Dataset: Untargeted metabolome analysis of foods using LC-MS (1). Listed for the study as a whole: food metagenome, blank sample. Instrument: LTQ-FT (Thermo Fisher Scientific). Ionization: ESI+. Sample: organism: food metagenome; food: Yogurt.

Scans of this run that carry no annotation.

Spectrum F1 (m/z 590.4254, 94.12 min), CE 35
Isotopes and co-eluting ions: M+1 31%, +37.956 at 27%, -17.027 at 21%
**s [over 20%]** 573.2436
**m [5 to 20%]** 379.0477; 404.9538; 447.6933; 555.1462; 573.8702
**w [up to 5%]** 343.2751

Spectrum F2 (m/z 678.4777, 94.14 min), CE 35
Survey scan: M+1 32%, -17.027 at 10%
**s [over 20%]** 661.3267
**w [up to 5%]** 291.3119; 309.1406; 535.3400; 573.4217

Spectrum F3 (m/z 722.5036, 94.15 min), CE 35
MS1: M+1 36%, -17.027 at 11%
**s [over 20%]** 705.3493
**m [5 to 20%]** 291.2062; 661.4749
**w [up to 5%]** 335.1262; 579.2402

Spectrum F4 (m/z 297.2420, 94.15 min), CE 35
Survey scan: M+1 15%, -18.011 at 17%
**s [over 20%]** 279.1869
**m [5 to 20%]** 239.0841
**w [up to 5%]** 197.0695; 261.2492

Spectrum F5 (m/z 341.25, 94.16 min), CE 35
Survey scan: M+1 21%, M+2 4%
**s [over 20%]** 323.2495
**m [5 to 20%]** 173.0483; 299.2755; 305.2209
**w [up to 5%]** 135.0945; 143.0645; 159.0638; 169.0117; 211.0818

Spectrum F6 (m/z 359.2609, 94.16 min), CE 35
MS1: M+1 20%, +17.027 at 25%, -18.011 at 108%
**s [over 20%]** 341.2204
**m [5 to 20%]** 247.2989; 265.1834

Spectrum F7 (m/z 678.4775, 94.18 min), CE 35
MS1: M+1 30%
**s [over 20%]** 661.2921
**m [5 to 20%]** 291.2967
**w [up to 5%]** 617.3721

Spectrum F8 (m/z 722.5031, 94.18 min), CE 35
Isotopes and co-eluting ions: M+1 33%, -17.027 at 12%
**s [over 20%]** 705.2891
**m [5 to 20%]** 291.3283; 661.2817
**w [up to 5%]** 335.2485; 579.2563; 617.3058

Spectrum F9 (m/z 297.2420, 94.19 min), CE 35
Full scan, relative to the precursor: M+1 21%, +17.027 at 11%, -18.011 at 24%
**s [over 20%]** 279.1496
**m [5 to 20%]** 239.0906
**w [up to 5%]** 197.0435; 237.1948; 261.2198

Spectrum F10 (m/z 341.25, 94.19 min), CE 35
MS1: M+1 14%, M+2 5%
**s [over 20%]** 323.3005
**m [5 to 20%]** 135.0959; 158.9933; 173.0626; 247.2935; 305.1844
**w [up to 5%]** 169.1372; 210.9687; 245.1409

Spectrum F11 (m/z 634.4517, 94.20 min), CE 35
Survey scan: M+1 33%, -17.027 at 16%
**s [over 20%]** 617.4241; 618.3967
**m [5 to 20%]** 292.2171; 330.2360; 336.2003; 352.2427; 398.1480; 401.0485; 495.9713; 523.9221; 577.3821; 600.2088
**w [up to 5%]** 255.2330; 397.3575; 530.5017; 574.5716

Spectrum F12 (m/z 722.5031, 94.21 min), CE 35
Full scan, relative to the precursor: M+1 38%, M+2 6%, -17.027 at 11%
**s [over 20%]** 705.3572
**m [5 to 20%]** 291.2287; 335.1163
**w [up to 5%]** 441.2336; 579.3950; 617.3677; 661.2776

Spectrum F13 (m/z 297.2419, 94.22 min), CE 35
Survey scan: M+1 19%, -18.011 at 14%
**s [over 20%]** 279.1548
**m [5 to 20%]** 239.1474
**w [up to 5%]** 138.9635; 153.0119; 197.0977; 261.3151

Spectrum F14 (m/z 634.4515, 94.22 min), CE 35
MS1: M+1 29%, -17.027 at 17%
**s [over 20%]** 617.4808; 618.4214
**m [5 to 20%]** 291.2990

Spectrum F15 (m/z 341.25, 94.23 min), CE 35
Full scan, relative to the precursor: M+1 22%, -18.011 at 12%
**s [over 20%]** 323.3531
**m [5 to 20%]** 143.0644; 169.0727; 172.9854; 299.2457; 305.2132
**w [up to 5%]** 135.0721; 159.0098; 247.3043; 279.2849

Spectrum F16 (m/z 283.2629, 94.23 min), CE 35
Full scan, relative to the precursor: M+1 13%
**s [over 20%]** 225.1971; 247.2018; 265.2666
**m [5 to 20%]** 100.9940; 108.9945; 114.8771; 121.1001; 135.1646; 149.1220; 163.1833; 185.0549
**w [up to 5%]** 88.8917; 123.0633; 125.0900; 169.0825; 177.1390; 179.2058; 189.2404; 241.2236

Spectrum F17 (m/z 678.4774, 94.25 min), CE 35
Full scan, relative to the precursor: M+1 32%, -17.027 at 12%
**s [over 20%]** 661.2781; 662.3162
**m [5 to 20%]** 264.9957; 291.2315
**w [up to 5%]** 292.3349; 309.0355; 310.1137; 335.2348; 336.0731

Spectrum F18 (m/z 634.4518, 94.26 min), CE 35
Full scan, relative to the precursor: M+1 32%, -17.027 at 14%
**s [over 20%]** 617.3188; 618.3601
**m [5 to 20%]** 335.1097; 336.1223; 492.3073
**w [up to 5%]** 291.3097; 292.3491; 599.2712

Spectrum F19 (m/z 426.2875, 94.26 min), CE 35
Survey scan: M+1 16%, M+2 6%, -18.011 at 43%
**s [over 20%]** 408.0830
**m [5 to 20%]** 122.0209; 180.9983; 184.8218; 253.0790; 254.1447; 263.1270; 281.1725; 333.8300; 339.0513; 357.3450; 369.1394; 372.9975; 377.2231; 385.1562; 390.7157; 391.3489; 395.2550; 398.1963; 409.0523; 411.3633
**w [up to 5%]** 368.3624

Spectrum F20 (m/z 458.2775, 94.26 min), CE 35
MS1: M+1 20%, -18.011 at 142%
**s [over 20%]** 409.3392; 439.5384; 440.2322; 441.2317
**m [5 to 20%]** 169.0154; 179.0603; 187.1643; 215.1672; 225.1946; 251.2859; 282.9697; 307.2161; 335.1968; 367.0452; 386.8889; 391.2768; 396.4313; 408.3112; 421.7294; 423.0543; 426.1305; 426.9679

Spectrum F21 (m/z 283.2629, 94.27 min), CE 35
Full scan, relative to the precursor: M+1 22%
**s [over 20%]** 265.2826
**m [5 to 20%]** 94.9667; 100.9543; 110.9827; 135.1662; 149.1029; 163.1294; 165.0797; 195.1414; 199.1222; 225.1068
**w [up to 5%]** 108.9626; 114.8740; 121.0332; 138.9546; 151.1411; 184.9332; 209.0380; 213.1310; 227.0746

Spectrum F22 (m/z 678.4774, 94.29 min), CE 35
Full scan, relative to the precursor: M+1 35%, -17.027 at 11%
**s [over 20%]** 661.3384; 662.3831
**m [5 to 20%]** 291.2941
**w [up to 5%]** 335.2133; 573.3839

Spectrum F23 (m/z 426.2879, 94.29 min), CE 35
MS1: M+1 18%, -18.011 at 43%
**s [over 20%]** 339.2591; 394.3579; 408.2104
**m [5 to 20%]** 137.1671; 164.9510; 177.0991; 269.1070; 281.2894; 312.2141; 332.2496; 341.4026; 357.3876; 378.4534; 380.3611; 383.1368; 390.2826; 395.3657; 414.9246
**w [up to 5%]** 189.2313; 225.2428; 328.3469; 389.3938

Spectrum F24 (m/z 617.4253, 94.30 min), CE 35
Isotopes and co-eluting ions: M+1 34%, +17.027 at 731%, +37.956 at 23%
**s [over 20%]** 279.1034; 291.1730; 335.1788; 339.6942; 387.4543; 397.1080; 491.3375; 524.9228; 529.1514; 573.4229; 587.2800; 598.9637
**m [5 to 20%]** 224.1256; 233.2104; 240.1348; 273.1878; 300.8857; 304.2633; 316.9774; 441.0419; 516.3983; 519.4043

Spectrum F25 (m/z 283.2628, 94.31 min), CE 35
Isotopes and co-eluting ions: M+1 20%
**s [over 20%]** 224.9510; 247.2786; 265.1874
**m [5 to 20%]** 80.9952; 94.9771; 97.1048; 150.9618; 162.8261; 168.8909; 213.2241
**w [up to 5%]** 109.0708; 153.1595; 209.0989; 239.2700

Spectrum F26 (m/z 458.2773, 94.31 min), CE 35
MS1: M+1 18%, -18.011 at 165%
**s [over 20%]** 440.2258; 441.2357
**m [5 to 20%]** 136.9315; 140.9256; 169.0677; 231.2078; 285.0861; 295.0701; 364.2317; 369.1123; 371.3397; 381.2478; 394.3615; 398.2818; 407.6935; 409.4711; 412.1165; 423.2299; 424.2846; 426.4083; 430.1023; 439.2621

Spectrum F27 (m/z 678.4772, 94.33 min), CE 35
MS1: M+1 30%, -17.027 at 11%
**s [over 20%]** 661.3320; 662.3755
**m [5 to 20%]** 291.2258
**w [up to 5%]** 573.5013

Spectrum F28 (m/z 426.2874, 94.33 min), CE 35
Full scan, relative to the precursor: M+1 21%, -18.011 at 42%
**s [over 20%]** 408.2322
**m [5 to 20%]** 209.0623; 233.0366; 367.2928; 373.0184; 378.0932; 390.2323; 391.0489; 394.3893; 409.3039
**w [up to 5%]** 349.1982; 356.8799; 358.9782; 360.4234; 379.0936; 382.4444; 385.1155

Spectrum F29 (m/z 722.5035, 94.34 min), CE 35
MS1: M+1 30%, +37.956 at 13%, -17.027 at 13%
**s [over 20%]** 705.3199; 706.4133
**m [5 to 20%]** 661.5790
**w [up to 5%]** 291.3087; 353.1691; 396.9434; 441.1202; 579.5057

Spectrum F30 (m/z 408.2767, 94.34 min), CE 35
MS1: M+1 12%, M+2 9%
**s [over 20%]** 245.2801; 255.1888; 341.2238; 355.3468; 377.2806; 390.2539
**m [5 to 20%]** 122.9900; 179.1850; 183.0984; 246.9734; 261.1901; 265.0110; 268.1914; 294.0720; 297.2319; 314.1876; 323.2743; 326.1884; 330.7007; 334.0935; 365.1352; 371.8068

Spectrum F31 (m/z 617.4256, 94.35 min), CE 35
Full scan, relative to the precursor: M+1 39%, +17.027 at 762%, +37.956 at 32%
**s [over 20%]** 247.1747; 279.1067; 291.1224; 335.2683; 447.3582; 491.1362; 566.5743; 570.9828; 572.8953; 573.5433; 581.3066; 591.5365; 599.3234
**m [5 to 20%]** 193.1605; 217.2662; 270.8409; 296.9197; 299.1136; 305.3661; 379.0236; 485.1241; 539.2192

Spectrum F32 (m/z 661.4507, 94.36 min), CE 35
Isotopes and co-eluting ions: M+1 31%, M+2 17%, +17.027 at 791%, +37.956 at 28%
**s [over 20%]** 211.2583; 221.1152; 234.8150; 247.2631; 264.9070; 289.2403; 291.1325; 306.9467; 309.3741; 337.8185; 491.4725; 534.9778; 535.6789; 573.6546; 615.4003; 616.9814; 617.6030; 642.8474
**m [5 to 20%]** 333.3908; 353.2268; 383.8394; 561.4964

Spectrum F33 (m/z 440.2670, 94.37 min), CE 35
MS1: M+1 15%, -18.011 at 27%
**s [over 20%]** 384.3663; 405.0265; 421.7514; 422.4128
**m [5 to 20%]** 161.1226; 184.9534; 203.1027; 230.9857; 272.7783; 327.2341; 346.2976; 349.7805; 372.1699; 373.2422; 386.2383; 391.1620; 395.0717; 411.1657
**w [up to 5%]** 178.9545; 202.1164; 369.1090; 370.8811

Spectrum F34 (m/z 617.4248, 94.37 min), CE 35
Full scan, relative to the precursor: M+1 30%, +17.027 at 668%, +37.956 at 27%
**s [over 20%]** 209.2524; 247.0412; 291.1722; 298.9286; 317.3787; 335.1719; 403.3747; 491.1306; 548.5557; 568.4492; 573.2794; 599.0078
**m [5 to 20%]** 252.8175; 288.8599; 308.8260; 352.6813; 356.1629; 385.2590; 429.5076; 467.4356; 485.3090; 593.8827

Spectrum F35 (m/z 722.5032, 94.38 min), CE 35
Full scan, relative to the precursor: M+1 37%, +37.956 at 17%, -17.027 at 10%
**s [over 20%]** 705.3627; 706.4636
**w [up to 5%]** 291.2199; 579.4943

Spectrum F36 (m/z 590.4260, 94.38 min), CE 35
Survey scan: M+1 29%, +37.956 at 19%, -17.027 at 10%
**s [over 20%]** 573.3641
**w [up to 5%]** 291.2372; 555.1221

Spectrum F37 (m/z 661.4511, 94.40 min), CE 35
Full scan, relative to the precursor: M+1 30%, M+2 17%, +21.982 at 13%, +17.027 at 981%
**s [over 20%]** 279.1413; 289.2898; 291.2275; 319.3346; 325.6520; 335.0106; 395.9755; 469.0436; 484.8978; 529.1718; 535.1444; 563.5441; 643.3460
**m [5 to 20%]** 283.0072; 299.1712; 351.3504; 359.1791; 379.2863; 573.7208; 605.3626; 617.3666; 644.4139

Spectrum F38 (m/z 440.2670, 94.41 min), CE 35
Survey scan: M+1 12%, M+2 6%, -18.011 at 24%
**s [over 20%]** 291.2795; 357.1501; 422.2901
**m [5 to 20%]** 173.0920; 219.1709; 241.0940; 275.0680; 281.1660; 294.9161; 297.1148; 328.3425; 353.3101; 381.7224; 389.0553; 391.1121; 405.1556; 431.3172
**w [up to 5%]** 152.9594; 166.9517; 224.9618; 411.2640

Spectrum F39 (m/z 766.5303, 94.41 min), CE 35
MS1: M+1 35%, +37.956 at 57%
**s [over 20%]** 424.9839; 749.3388
**m [5 to 20%]** 212.9691; 296.0341; 301.9498; 361.2783; 362.9465; 387.2063; 449.3953; 508.1124; 528.9260; 705.4026
**w [up to 5%]** 247.2383; 328.9381; 335.1801; 397.4679; 422.7833; 441.4548; 491.4735; 500.0702; 755.9058

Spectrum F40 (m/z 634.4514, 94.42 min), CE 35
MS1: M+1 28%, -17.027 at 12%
**s [over 20%]** 618.2184; 619.3121
**m [5 to 20%]** 261.1249; 354.3569; 601.1286
**w [up to 5%]** 309.0517; 378.4411; 399.6876; 583.1200

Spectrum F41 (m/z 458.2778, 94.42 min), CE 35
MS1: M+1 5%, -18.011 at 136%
**s [over 20%]** 441.3640
**m [5 to 20%]** 152.9577; 205.8832; 313.1574; 327.1083; 329.2784; 330.1691; 333.2022; 364.3268; 376.9596; 377.8456; 381.0160; 387.2347; 391.3597; 409.3767; 412.0979; 424.4608; 425.9043; 439.4004; 440.1434
**w [up to 5%]** 319.3595; 382.8537

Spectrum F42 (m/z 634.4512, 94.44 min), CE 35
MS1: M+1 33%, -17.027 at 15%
**s [over 20%]** 617.2704
**w [up to 5%]** 291.2480; 335.0889; 491.3888

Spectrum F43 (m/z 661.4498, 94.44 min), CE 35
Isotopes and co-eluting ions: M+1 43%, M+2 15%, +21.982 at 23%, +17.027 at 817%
**s [over 20%]** 220.8792; 254.8760; 291.1848; 305.2393; 308.9925; 335.1361; 343.0683; 425.3445; 469.1419; 485.6808; 509.0403; 535.2422; 559.6149; 573.2554; 580.8779; 593.8932; 609.7321; 617.4285; 640.4337; 643.3527; 644.0370
**m [5 to 20%]** 642.4042

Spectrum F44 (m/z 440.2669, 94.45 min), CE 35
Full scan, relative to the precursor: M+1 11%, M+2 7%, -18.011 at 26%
**s [over 20%]** 339.2608; 353.3843; 366.1606; 386.8811; 396.0770; 404.8768; 421.4005; 422.2859
**m [5 to 20%]** 129.1010; 185.1180; 235.1914; 325.3314; 345.9286; 357.0043; 364.3862; 365.2007; 370.2334; 384.4478; 391.4045; 403.7457; 423.2855; 425.3857

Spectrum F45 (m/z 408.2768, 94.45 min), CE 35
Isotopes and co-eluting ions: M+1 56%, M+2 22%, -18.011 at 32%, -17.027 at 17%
**s [over 20%]** 297.2947; 339.1704; 359.1698; 372.9034; 377.2438; 390.2411; 391.2119
**m [5 to 20%]** 249.0761; 265.3122; 272.8230; 286.8379; 303.2891; 307.8547; 319.2227; 321.0678; 330.8808; 337.2873; 355.0544; 363.1264; 372.0908; 374.2980
**w [up to 5%]** 271.1119

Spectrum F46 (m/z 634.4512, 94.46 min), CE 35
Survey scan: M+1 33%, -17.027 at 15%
**s [over 20%]** 618.5136; 619.4551
**m [5 to 20%]** 292.1512
**w [up to 5%]** 487.9785; 594.9843

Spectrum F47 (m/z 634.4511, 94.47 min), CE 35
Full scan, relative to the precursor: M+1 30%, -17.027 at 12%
**s [over 20%]** 617.2997
**m [5 to 20%]** 291.2261
**w [up to 5%]** 335.1957; 491.2255; 529.3022; 573.4780

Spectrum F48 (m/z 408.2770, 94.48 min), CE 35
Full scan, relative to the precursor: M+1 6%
**s [over 20%]** 359.2346; 390.3340
**m [5 to 20%]** 140.8528; 172.7881; 177.1582; 189.1048; 192.9113; 273.1608; 297.2113; 300.8426; 305.2749; 318.7779; 332.2126; 337.3940; 341.0932; 348.4316; 355.3475; 367.2182; 374.7403; 377.1180; 385.4750; 391.0602

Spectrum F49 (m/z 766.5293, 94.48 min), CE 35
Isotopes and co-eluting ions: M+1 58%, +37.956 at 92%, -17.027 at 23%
**s [over 20%]** 749.4117
**m [5 to 20%]** 335.0380; 529.2101; 557.7632; 623.4847

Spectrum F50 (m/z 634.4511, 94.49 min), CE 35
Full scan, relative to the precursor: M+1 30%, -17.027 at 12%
**s [over 20%]** 618.3370; 619.4205
**m [5 to 20%]** 531.2552
**w [up to 5%]** 323.0266; 363.4218

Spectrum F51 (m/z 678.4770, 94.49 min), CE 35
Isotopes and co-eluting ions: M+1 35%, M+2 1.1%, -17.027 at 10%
**s [over 20%]** 662.3145; 663.2953
**m [5 to 20%]** 619.2516
**w [up to 5%]** 291.1920; 380.2070; 393.4279; 423.3459

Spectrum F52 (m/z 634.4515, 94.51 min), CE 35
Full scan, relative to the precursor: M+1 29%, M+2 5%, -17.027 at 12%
**s [over 20%]** 617.2790
**w [up to 5%]** 291.1850; 335.1925; 491.2834

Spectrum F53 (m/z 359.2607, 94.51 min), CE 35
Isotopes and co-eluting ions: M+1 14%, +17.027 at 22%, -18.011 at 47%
**s [over 20%]** 251.2492; 341.2257
**m [5 to 20%]** 265.2081
**w [up to 5%]** 315.3575

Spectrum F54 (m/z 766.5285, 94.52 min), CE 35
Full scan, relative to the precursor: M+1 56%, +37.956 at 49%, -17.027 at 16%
**s [over 20%]** 749.4333
**m [5 to 20%]** 261.2428; 265.3029; 299.2104; 425.4853; 513.4543; 522.5059; 651.8379; 695.5258; 717.6842
**w [up to 5%]** 308.9717; 622.9415; 623.5587; 660.0661; 748.0605

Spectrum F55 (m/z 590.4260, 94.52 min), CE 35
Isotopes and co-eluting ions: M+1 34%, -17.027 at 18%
**s [over 20%]** 573.2904; 574.4019
**w [up to 5%]** 291.2797

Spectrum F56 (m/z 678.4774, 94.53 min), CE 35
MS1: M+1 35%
**s [over 20%]** 662.2818; 663.3764
**m [5 to 20%]** 467.8213
**w [up to 5%]** 256.0945; 291.1454; 317.2547; 337.2233; 536.6915; 574.3170; 620.9658

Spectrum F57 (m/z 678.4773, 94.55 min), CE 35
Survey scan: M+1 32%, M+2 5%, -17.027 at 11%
**s [over 20%]** 661.3676
**m [5 to 20%]** 291.3459
**w [up to 5%]** 335.1066; 535.2913

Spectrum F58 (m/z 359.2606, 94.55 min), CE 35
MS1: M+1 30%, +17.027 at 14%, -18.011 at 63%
**s [over 20%]** 251.2618; 341.2596
**m [5 to 20%]** 265.3124
**w [up to 5%]** 315.2788

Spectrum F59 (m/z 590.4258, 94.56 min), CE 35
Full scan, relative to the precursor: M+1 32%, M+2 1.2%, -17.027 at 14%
**s [over 20%]** 573.2800; 574.3445

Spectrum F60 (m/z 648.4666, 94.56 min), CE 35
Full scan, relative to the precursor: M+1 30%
**s [over 20%]** 291.3119; 617.2879
**m [5 to 20%]** 279.2348; 289.2277; 298.9514; 335.1862; 423.2529; 529.0988; 547.9980; 573.4869; 585.0677; 599.7251; 630.7149
**w [up to 5%]** 317.2816; 333.1849; 377.1976; 387.3925; 403.2681; 419.6965; 491.0427; 504.9605; 581.2300

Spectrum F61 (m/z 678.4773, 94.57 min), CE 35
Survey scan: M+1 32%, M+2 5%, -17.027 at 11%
**s [over 20%]** 662.3054; 663.4456
**m [5 to 20%]** 234.9009; 292.2667; 470.2531; 574.5869
**w [up to 5%]** 222.1465; 336.1471; 618.3707; 619.2862

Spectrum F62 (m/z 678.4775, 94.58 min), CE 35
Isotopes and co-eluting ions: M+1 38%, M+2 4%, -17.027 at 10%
**s [over 20%]** 661.3301
**m [5 to 20%]** 291.1683
**w [up to 5%]** 335.1473; 535.2119; 617.1828

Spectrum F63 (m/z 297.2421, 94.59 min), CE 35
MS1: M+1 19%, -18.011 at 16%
**s [over 20%]** 279.1331
**m [5 to 20%]** 239.1665
**w [up to 5%]** 138.8867; 197.1300
